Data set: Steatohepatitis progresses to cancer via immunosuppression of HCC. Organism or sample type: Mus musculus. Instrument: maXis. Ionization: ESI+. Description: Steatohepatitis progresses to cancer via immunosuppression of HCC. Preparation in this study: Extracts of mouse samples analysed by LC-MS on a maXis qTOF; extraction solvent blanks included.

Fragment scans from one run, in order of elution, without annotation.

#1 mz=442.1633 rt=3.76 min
84.080; 4
86.097; 2
118.064; 3
120.082; 3
139.108; 3
145.029; 9
148.112; 100
149.114; 7
159.097; 2
173.116; 2
177.055; 19
179.065; 3
180.105; 5
191.127; 3
193.131; 3
213.073; 2
216.155; 2
217.133; 4
235.143; 96
236.145; 6
255.061; 3
256.110; 2
258.175; 2
264.154; 3
267.165; 3
297.147; 4
305.199; 2
323.179; 2
396.280; 2
423.258; 3
425.148; 3
427.237; 2
440.231; 3
440.272; 5
440.341; 2
442.164; 9

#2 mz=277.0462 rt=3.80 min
84.081; 15
97.104; 13
101.109; 16
107.086; 18
111.080; 11
114.098; 12
118.063; 10
122.060; 11
131.089; 11
132.103; 11
133.106; 18
142.079; 10
153.021; 11
156.074; 11
163.970; 10
173.095; 14
174.069; 11
176.123; 22
178.078; 12
198.089; 10
203.063; 17
203.088; 16
203.113; 16
210.133; 16
212.081; 11
220.101; 17
227.136; 12
232.154; 14
243.087; 10
251.075; 15
255.120; 14
259.140; 12
275.110; 10
275.140; 10
275.168; 12
277.045; 100

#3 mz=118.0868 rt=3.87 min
107.994; 7
118.087; 100

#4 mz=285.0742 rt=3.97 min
81.074; 11
84.082; 27
86.097; 13
91.058; 13
137.059; 15
145.049; 15
152.104; 12
155.057; 13
156.078; 24
161.057; 12
177.126; 21
186.097; 11
186.128; 13
193.078; 13
199.081; 16
200.142; 13
209.131; 11
213.188; 13
216.086; 18
225.117; 11
229.087; 12
246.022; 13
247.251; 13
249.071; 13
254.146; 17
266.143; 13
267.031; 11
267.193; 19
270.033; 14
275.135; 14
283.184; 19
285.077; 100

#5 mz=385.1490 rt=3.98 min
117.074; 9
118.086; 8
142.089; 9
156.077; 14
176.107; 11
178.086; 12
181.119; 8
196.076; 9
197.115; 8
197.147; 10
225.104; 9
229.191; 9
238.016; 10
269.164; 11
270.127; 9
282.105; 9
283.200; 9
284.099; 12
286.095; 10
295.000; 8
296.062; 12
305.046; 10
315.155; 9
331.142; 11
354.132; 9
363.725; 9
366.163; 12
366.219; 9
369.193; 11
371.114; 13
380.157; 10
383.134; 12
383.168; 13
383.226; 12
383.275; 57
385.149; 100

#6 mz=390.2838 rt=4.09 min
86.063; 9
102.055; 5
104.071; 51
125.093; 5
137.060; 6
146.030; 6
155.827; 6
198.154; 7
203.925; 5
204.158; 8
211.139; 7
223.215; 7
228.047; 8
247.170; 6
250.171; 6
253.091; 7
275.217; 6
276.183; 12
301.844; 9
305.232; 6
306.212; 7
309.129; 6
311.182; 5
321.080; 6
335.221; 9
340.231; 6
353.244; 9
355.261; 9
356.203; 6
359.712; 7
370.063; 7
372.275; 7
373.271; 13
387.914; 6
388.233; 10
390.287; 100

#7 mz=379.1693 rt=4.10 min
109.030; 2
118.083; 2
135.118; 2
138.897; 2
145.086; 3
161.097; 2
165.127; 2
173.083; 2
174.059; 2
174.092; 7
188.105; 6
189.103; 2
193.102; 2
197.081; 2
201.113; 5
202.122; 100
203.126; 18
214.111; 2
216.136; 22
217.143; 14
218.155; 4
219.115; 2
229.126; 2
247.133; 3
250.124; 2
323.258; 2
328.169; 3
331.170; 2
361.225; 3
363.144; 2
363.172; 3
364.126; 3
377.198; 4
377.238; 3
377.261; 4
379.168; 68

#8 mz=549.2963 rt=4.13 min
86.099; 44
120.082; 20
126.096; 19
129.101; 53
135.874; 19
136.073; 49
143.119; 25
164.075; 36
169.135; 23
171.112; 22
172.117; 19
175.148; 22
181.101; 21
194.076; 20
227.174; 19
239.142; 20
336.214; 20
440.723; 26
463.302; 21
523.090; 20
526.503; 19
528.760; 26
529.258; 23
532.303; 25
536.254; 26
544.791; 44
545.045; 24
546.289; 23
547.284; 26
547.353; 57
549.301; 100

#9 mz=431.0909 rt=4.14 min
110.072; 2
118.086; 2
121.067; 4
137.007; 2
165.001; 3
179.001; 3
180.011; 4
199.119; 2
201.128; 2
206.028; 7
208.007; 5
234.021; 16
235.025; 3
241.032; 4
242.045; 3
262.019; 25
263.022; 3
268.040; 2
269.027; 13
276.069; 3
277.080; 4
293.049; 3
293.131; 2
293.215; 5
295.027; 7
310.053; 45
311.058; 5
312.054; 2
328.065; 18
329.066; 6
356.062; 10
414.229; 3
429.090; 2
429.243; 3
429.279; 2
431.091; 100

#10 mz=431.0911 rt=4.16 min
84.082; 4
118.088; 4
121.069; 3
149.061; 4
164.015; 4
179.004; 3
191.074; 3
206.027; 7
208.010; 4
213.035; 3
224.073; 2
234.023; 16
236.018; 3
241.036; 4
242.032; 4
262.017; 19
263.022; 3
264.066; 3
267.035; 3
269.027; 9
271.040; 4
277.076; 5
283.038; 3
293.213; 9
295.032; 5
310.051; 38
311.054; 7
311.232; 4
312.058; 3
328.059; 13
329.064; 2
356.058; 6
429.151; 3
429.194; 7
429.268; 3
431.090; 100

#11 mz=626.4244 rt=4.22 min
86.098; 7
115.084; 4
156.080; 6
177.109; 5
183.151; 3
185.129; 5
199.124; 3
199.182; 10
201.126; 6
213.124; 5
215.141; 8
216.135; 6
227.175; 14
228.173; 4
265.182; 5
298.214; 9
299.215; 3
311.206; 4
329.215; 3
340.135; 3
371.268; 3
400.255; 4
449.110; 3
450.305; 3
495.334; 5
513.336; 6
555.369; 3
582.411; 3
608.417; 5
609.395; 4
623.230; 3
623.364; 3
623.832; 3
624.268; 6
624.319; 3
626.420; 100

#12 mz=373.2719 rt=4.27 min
81.072; 15
86.096; 28
93.071; 16
99.056; 15
101.060; 16
116.066; 22
126.092; 15
137.095; 16
147.116; 22
149.063; 15
161.132; 16
188.072; 21
199.147; 21
203.123; 20
211.081; 15
212.126; 21
213.156; 27
217.164; 15
234.107; 16
247.173; 18
260.184; 26
268.200; 17
302.235; 17
302.684; 16
319.227; 20
330.105; 16
342.172; 15
353.221; 30
354.176; 21
355.257; 43
356.267; 17
357.027; 17
357.172; 31
366.184; 15
371.242; 30
373.274; 100

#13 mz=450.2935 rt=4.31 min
81.070; 13
83.091; 10
84.093; 9
137.050; 11
139.113; 19
145.098; 15
149.146; 11
150.057; 13
156.077; 14
173.118; 21
174.048; 13
187.109; 17
239.133; 11
260.202; 10
279.233; 10
287.201; 9
291.196; 19
309.206; 13
313.171; 9
321.125; 10
331.214; 11
350.153; 10
351.195; 9
404.290; 10
413.307; 13
427.215; 12
430.267; 17
432.182; 10
437.463; 9
439.731; 13
447.266; 17
448.180; 13
448.234; 15
448.276; 54
448.747; 11
450.299; 100

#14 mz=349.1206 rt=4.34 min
107.052; 9
117.074; 10
137.049; 9
139.034; 8
145.025; 8
161.097; 15
164.041; 17
167.110; 14
168.109; 12
186.981; 9
189.029; 10
205.054; 21
205.104; 14
217.109; 9
220.079; 100
221.080; 18
233.135; 9
261.139; 8
275.134; 8
280.263; 11
285.137; 13
291.131; 11
302.214; 12
306.159; 12
306.188; 12
306.213; 9
312.187; 9
312.216; 12
329.153; 12
331.200; 10
333.171; 9
341.197; 9
347.150; 21
347.194; 18
347.250; 17
349.125; 39

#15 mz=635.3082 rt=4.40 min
86.098; 27
110.075; 20
124.078; 21
129.104; 16
166.083; 31
171.110; 21
204.082; 12
279.115; 17
280.116; 12
297.125; 28
307.160; 12
309.126; 33
337.122; 42
338.127; 23
339.134; 53
345.144; 11
369.146; 33
370.146; 20
371.157; 35
387.190; 11
462.199; 19
463.208; 12
464.212; 10
478.202; 32
479.212; 28
494.217; 19
510.220; 31
565.310; 11
572.520; 11
589.273; 11
603.284; 43
604.283; 13
616.379; 11
632.305; 12
633.361; 19
635.308; 100

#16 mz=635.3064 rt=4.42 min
86.096; 10
136.073; 8
182.060; 7
204.069; 10
277.103; 9
279.112; 18
280.118; 12
291.170; 11
296.124; 8
297.126; 29
309.120; 30
310.137; 11
311.135; 9
313.121; 13
337.119; 28
338.123; 20
339.133; 66
340.142; 9
359.111; 8
369.149; 15
371.160; 48
372.158; 9
387.192; 7
438.194; 10
462.199; 17
463.210; 10
466.214; 8
478.199; 31
510.216; 18
592.343; 9
603.284; 49
604.283; 16
632.333; 9
633.304; 8
633.343; 9
635.308; 100

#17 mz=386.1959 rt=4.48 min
86.094; 17
109.104; 28
128.111; 17
129.090; 17
137.046; 18
142.029; 16
144.856; 17
155.080; 15
156.172; 21
160.127; 17
168.046; 17
196.013; 21
197.205; 15
200.182; 22
201.113; 26
216.136; 100
217.138; 18
227.175; 41
249.798; 18
307.136; 18
310.120; 17
317.174; 16
335.223; 19
345.191; 17
350.953; 21
351.219; 22
353.247; 20
366.682; 16
368.219; 25
369.228; 39
374.784; 18
375.202; 16
384.183; 18
384.234; 63
384.275; 23
386.201; 23

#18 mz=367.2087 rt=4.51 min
110.072; 15
114.139; 14
120.084; 14
170.063; 16
171.118; 14
175.114; 13
183.066; 21
191.102; 16
194.126; 20
209.131; 21
213.167; 15
224.128; 16
226.098; 16
230.156; 14
247.126; 16
263.127; 15
265.094; 14
270.159; 14
277.150; 19
281.127; 19
295.149; 31
296.144; 14
298.090; 20
299.213; 15
305.212; 14
314.147; 16
323.175; 18
345.735; 16
351.263; 14
357.065; 14
357.154; 16
358.741; 16
360.106; 18
360.698; 22
365.196; 23
367.211; 100

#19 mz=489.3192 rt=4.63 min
119.086; 36
121.102; 30
131.086; 26
133.102; 37
142.079; 23
143.089; 25
145.099; 33
147.119; 23
150.096; 26
159.116; 64
161.132; 64
163.148; 37
171.117; 47
173.134; 29
177.128; 23
187.150; 32
201.160; 24
202.133; 22
204.181; 24
219.137; 23
223.136; 38
247.168; 28
370.242; 27
389.286; 25
407.302; 36
425.300; 48
435.285; 51
436.285; 26
443.316; 51
451.243; 27
453.299; 67
454.294; 24
469.334; 39
471.314; 72
472.323; 27
489.313; 100

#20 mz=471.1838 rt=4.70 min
120.087; 9
135.082; 11
137.045; 9
149.133; 11
155.072; 8
158.118; 14
171.118; 14
173.056; 11
191.142; 9
205.161; 9
206.089; 9
209.131; 12
217.153; 12
231.105; 9
244.180; 14
247.122; 9
273.154; 13
281.081; 9
299.115; 17
301.116; 8
301.151; 27
303.047; 28
343.138; 9
345.223; 8
372.070; 9
395.335; 10
425.307; 19
437.302; 9
453.306; 9
457.293; 9
469.115; 12
469.179; 10
469.237; 13
469.260; 14
469.300; 20
471.181; 100

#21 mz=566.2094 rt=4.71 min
120.083; 3
181.101; 2
211.127; 2
289.156; 2
336.223; 2
371.255; 2
374.254; 2
391.189; 2
407.192; 2
409.207; 22
410.202; 2
411.229; 2
425.308; 2
427.218; 32
428.222; 10
433.237; 3
434.247; 2
445.227; 67
446.229; 19
449.219; 3
463.236; 11
464.240; 3
514.166; 2
525.186; 25
526.195; 5
527.177; 2
527.385; 2
530.347; 2
543.193; 100
544.194; 20
545.191; 8
545.314; 3
546.197; 2
547.215; 3
561.210; 2
564.355; 3

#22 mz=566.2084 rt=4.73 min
84.045; 2
120.083; 2
129.102; 3
156.084; 2
175.115; 2
209.089; 2
266.860; 2
301.152; 2
347.119; 2
371.254; 6
407.197; 2
409.208; 10
410.238; 2
427.106; 3
427.214; 31
428.211; 7
429.220; 3
445.228; 38
446.228; 13
463.231; 13
464.245; 3
521.270; 2
525.178; 19
526.188; 7
527.182; 4
528.961; 2
543.193; 100
544.149; 4
544.194; 17
545.195; 5
546.202; 3
547.198; 3
563.234; 3
563.336; 6
564.324; 3
566.210; 4

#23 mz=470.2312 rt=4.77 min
137.046; 16
157.102; 21
158.116; 37
159.119; 31
162.023; 28
173.130; 20
217.179; 15
220.199; 20
232.056; 16
234.127; 38
235.142; 20
236.143; 42
243.104; 16
247.172; 20
261.252; 17
299.178; 37
309.220; 27
339.169; 28
340.173; 18
341.192; 35
356.030; 16
365.189; 24
393.177; 18
441.340; 15
451.314; 16
452.223; 43
453.221; 18
453.305; 42
454.259; 18
454.300; 15
455.307; 16
468.197; 23
468.233; 21
468.264; 24
468.346; 20
470.234; 100

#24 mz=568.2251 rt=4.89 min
133.101; 2
157.102; 2
175.145; 2
313.148; 2
352.177; 2
355.266; 4
393.210; 28
394.215; 6
411.167; 2
411.222; 47
412.221; 9
413.223; 2
429.230; 26
430.238; 7
431.236; 3
447.242; 24
448.244; 5
465.254; 5
466.259; 2
491.181; 9
492.196; 2
494.719; 2
509.186; 9
510.184; 4
527.199; 73
528.204; 18
529.197; 6
530.212; 3
545.208; 100
546.214; 24
547.215; 7
548.221; 3
565.168; 2
565.344; 4
566.357; 3
568.223; 3

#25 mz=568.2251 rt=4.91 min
213.160; 3
293.162; 2
355.262; 5
356.262; 3
393.209; 25
394.215; 3
411.222; 47
412.219; 5
415.227; 3
429.231; 31
430.230; 7
431.229; 3
447.241; 24
448.249; 10
465.248; 5
481.358; 3
487.306; 3
491.176; 4
509.190; 13
510.202; 4
527.201; 84
528.202; 16
529.163; 3
529.202; 8
530.191; 2
543.173; 3
545.094; 3
545.152; 4
545.209; 100
546.210; 16
547.195; 3
548.215; 4
565.386; 3
565.772; 3
566.302; 4
566.372; 6

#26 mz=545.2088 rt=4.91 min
86.099; 18
143.114; 21
158.995; 21
243.144; 26
255.127; 17
258.103; 19
293.209; 29
313.097; 23
356.252; 18
373.177; 20
373.262; 18
383.126; 26
393.211; 34
409.180; 34
411.210; 40
411.286; 32
412.228; 17
427.198; 58
429.302; 100
445.201; 42
446.205; 23
447.251; 29
483.272; 19
487.717; 21
489.325; 19
517.819; 18
522.244; 50
525.272; 26
527.193; 36
528.198; 20
542.277; 24
542.338; 29
543.189; 31
543.274; 19
543.350; 21
545.207; 51

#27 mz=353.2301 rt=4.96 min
105.076; 2
119.088; 2
137.058; 2
145.102; 4
147.118; 4
149.141; 2
159.117; 3
161.095; 3
185.131; 3
189.131; 2
201.166; 2
213.158; 3
227.175; 3
235.132; 3
243.176; 2
248.145; 2
256.186; 2
261.182; 2
270.116; 3
295.183; 2
301.219; 2
311.910; 2
319.110; 2
319.181; 2
319.238; 3
320.657; 3
323.708; 2
329.379; 2
330.131; 2
334.231; 2
335.226; 4
337.162; 2
340.666; 2
351.182; 2
351.215; 8
353.229; 100

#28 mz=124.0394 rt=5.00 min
123.056; 20
123.091; 13
124.039; 100
124.063; 5
124.087; 13

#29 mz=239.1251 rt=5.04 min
108.960; 5
121.098; 10
129.040; 10
131.990; 7
145.091; 9
149.015; 9
156.056; 5
158.996; 6
172.975; 8
179.035; 5
184.207; 6
190.071; 9
193.063; 7
201.054; 12
204.163; 10
207.158; 7
208.083; 9
219.073; 7
221.156; 16
239.122; 100

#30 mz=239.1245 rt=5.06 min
97.104; 16
97.989; 10
120.077; 8
133.100; 8
137.065; 16
139.145; 10
149.125; 9
175.117; 11
176.097; 9
187.087; 11
194.069; 9
207.134; 8
211.064; 10
219.066; 8
239.123; 100

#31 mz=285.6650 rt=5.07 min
81.072; 8
119.090; 7
121.902; 6
143.096; 6
160.050; 6
161.121; 7
170.086; 8
171.078; 9
173.088; 6
190.092; 11
196.091; 9
200.115; 10
205.109; 6
206.112; 11
213.159; 9
215.071; 9
215.119; 26
224.124; 36
225.131; 9
225.851; 6
227.116; 6
233.131; 25
240.228; 6
242.133; 100
251.098; 10
251.139; 89
252.006; 6
253.237; 6
257.258; 7
260.145; 54
263.151; 19
271.106; 6
272.154; 74
274.149; 9
283.158; 9

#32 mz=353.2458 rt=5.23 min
81.071; 15
84.082; 12
121.101; 21
145.063; 13
145.102; 38
157.124; 10
169.104; 12
170.117; 14
185.128; 16
197.133; 21
199.153; 17
220.126; 12
223.154; 14
225.167; 25
227.143; 11
235.152; 26
243.133; 13
245.154; 46
246.157; 20
253.154; 20
261.185; 10
265.113; 10
271.141; 12
271.169; 62
279.185; 16
281.154; 15
285.178; 11
297.186; 17
308.268; 12
317.226; 17
321.672; 13
335.240; 31
336.244; 15
337.246; 15
351.208; 12
353.244; 100

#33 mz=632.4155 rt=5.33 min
128.070; 20
129.107; 11
151.113; 10
164.037; 15
174.099; 13
175.152; 10
183.111; 10
219.180; 9
227.185; 9
283.188; 9
301.219; 17
347.124; 9
350.665; 9
355.266; 19
428.272; 14
429.229; 13
432.206; 31
447.247; 39
447.322; 9
448.235; 10
465.249; 15
471.241; 9
492.214; 32
606.331; 11
611.385; 12
612.401; 9
613.320; 10
614.880; 9
617.330; 10
626.662; 9
627.047; 12
629.328; 9
629.433; 12
630.283; 18
630.380; 12
632.421; 100

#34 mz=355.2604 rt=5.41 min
81.073; 24
119.084; 13
123.122; 15
127.080; 25
135.084; 12
147.114; 23
149.131; 15
159.007; 12
164.040; 13
170.117; 18
191.071; 15
213.147; 11
219.145; 13
230.174; 14
250.103; 14
253.122; 12
256.221; 17
275.198; 20
277.143; 12
292.261; 34
293.240; 11
294.168; 12
298.117; 15
308.115; 13
310.271; 39
311.143; 14
313.186; 13
314.304; 11
321.175; 13
329.185; 16
340.298; 18
341.258; 13
345.059; 19
353.228; 100
353.275; 11
355.263; 57

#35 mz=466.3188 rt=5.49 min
85.029; 19
109.100; 15
121.064; 10
121.099; 7
133.102; 11
153.122; 8
171.110; 8
185.132; 12
187.147; 7
191.064; 8
193.121; 8
205.099; 7
218.087; 7
277.215; 16
286.149; 7
305.179; 8
305.210; 11
340.287; 7
371.180; 11
371.715; 7
380.168; 7
390.201; 7
392.684; 7
421.311; 9
426.679; 7
427.248; 17
428.231; 7
429.239; 10
448.266; 8
451.284; 7
451.329; 7
463.241; 12
463.292; 17
464.216; 9
464.303; 10
466.318; 100

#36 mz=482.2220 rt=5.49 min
81.077; 5
133.100; 6
144.097; 7
156.079; 11
167.037; 6
173.107; 5
173.132; 5
203.066; 5
206.085; 5
221.080; 14
223.083; 5
231.145; 6
251.179; 5
269.191; 6
270.078; 4
272.208; 5
275.129; 5
276.205; 5
293.135; 18
319.198; 5
323.095; 4
396.107; 5
412.286; 5
414.149; 5
427.205; 5
427.253; 5
427.301; 5
434.337; 7
435.342; 5
445.273; 5
462.314; 6
467.247; 6
479.303; 16
480.292; 8
480.345; 100
482.229; 9

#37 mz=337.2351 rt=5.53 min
84.080; 12
109.068; 6
119.085; 6
125.096; 6
128.070; 5
131.109; 6
135.119; 9
149.100; 6
163.074; 9
167.011; 6
173.103; 6
173.970; 6
180.137; 5
184.074; 7
194.101; 7
196.132; 6
216.058; 5
226.154; 5
235.136; 6
244.994; 5
249.104; 6
268.126; 8
292.092; 6
303.206; 7
303.240; 5
303.850; 6
314.664; 6
315.244; 6
319.224; 13
321.231; 5
322.213; 5
322.230; 5
324.154; 6
325.169; 5
335.192; 10
337.234; 100

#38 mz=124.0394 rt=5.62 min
123.055; 19
124.039; 100
124.088; 8
124.143; 6

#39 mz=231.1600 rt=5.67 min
81.074; 10
83.051; 6
84.083; 6
149.103; 9
150.054; 12
167.105; 5
181.017; 7
185.113; 5
188.052; 8
196.133; 8
202.186; 10
203.059; 12
213.149; 11
224.117; 9
228.815; 10
231.161; 100

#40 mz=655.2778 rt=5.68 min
147.129; 1
187.148; 2
198.972; 1
203.041; 1
213.042; 1
231.025; 1
245.117; 1
256.118; 1
273.076; 1
291.853; 1
349.165; 1
351.140; 1
355.268; 3
373.273; 5
398.190; 1
399.232; 1
426.327; 3
437.199; 2
451.174; 1
452.276; 2
478.239; 4
479.250; 2
494.965; 1
523.235; 3
524.230; 2
537.256; 4
567.184; 2
582.249; 1
595.246; 1
596.262; 15
597.250; 3
598.145; 1
636.048; 1
645.901; 1
653.315; 2
655.277; 100
